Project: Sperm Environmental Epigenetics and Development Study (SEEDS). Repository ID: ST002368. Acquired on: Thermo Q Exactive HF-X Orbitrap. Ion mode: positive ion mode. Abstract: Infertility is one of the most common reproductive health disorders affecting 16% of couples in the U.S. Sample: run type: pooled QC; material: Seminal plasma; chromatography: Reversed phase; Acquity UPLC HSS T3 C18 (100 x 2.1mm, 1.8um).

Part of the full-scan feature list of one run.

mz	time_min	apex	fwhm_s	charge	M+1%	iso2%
157.061	0.70	1.2e7	5	-	-	-
169.061	0.70	9.6e6	13	-	-	-
87.079	0.70	5.5e6	4	-	-	-
93.055	0.70	4.2e6	4	-	-	-
353.167	0.70	3.5e6	5	-	-	-
136.048	0.70	2.9e6	4	-	-	-
142.050	0.70	2.2e6	8	-	-	-
658.255	0.70	1.7e6	7	-	-	-
138.052	0.70	1.6e6	4	-	-	-
390.162	0.72	1.9e7	3	-	-	-
141.066	0.72	1.8e7	5	-	-	-
116.069	0.72	1.5e7	4	-	-	-
302.098	0.72	1.4e7	4	-	-	-
235.119	0.72	1.2e7	5	-	-	-
110.071	0.72	1.2e7	7	-	-	-
162.076	0.72	8.4e6	4	-	-	-
310.113	0.72	8.1e6	4	-	-	-
512.198	0.72	7.3e6	6	-	-	-
207.585	0.72	5.8e6	7	-	-	-
90.091	0.72	4.3e6	16	-	-	-
173.042	0.72	3.9e6	6	-	-	-
75.044	0.72	3.5e6	5	-	-	-
511.164	0.72	3.4e6	4	-	-	-
227.066	0.72	3.4e6	4	-	-	-
111.055	0.72	2.0e6	32	-	-	-
143.034	0.72	1.8e6	8	-	-	-
220.082	0.72	1.1e6	5	-	-	-
178.071	0.73	1.9e7	4	-	-	-
366.139	0.73	1.7e7	5	1	15	-
263.087	0.73	1.6e7	5	-	-	-
98.060	0.73	1.6e7	4	-	-	-
333.140	0.73	1.5e7	3	-	-	-
341.155	0.73	9.0e6	5	-	-	-
282.118	0.73	7.6e6	4	-	-	-
108.044	0.73	5.9e6	4	-	-	-
114.055	0.73	5.5e6	6	-	-	-
140.071	0.73	4.5e6	6	-	-	-
245.077	0.73	3.4e6	4	-	-	-
156.066	0.73	2.3e6	7	-	-	-
80.050	0.73	1.9e6	5	-	-	-
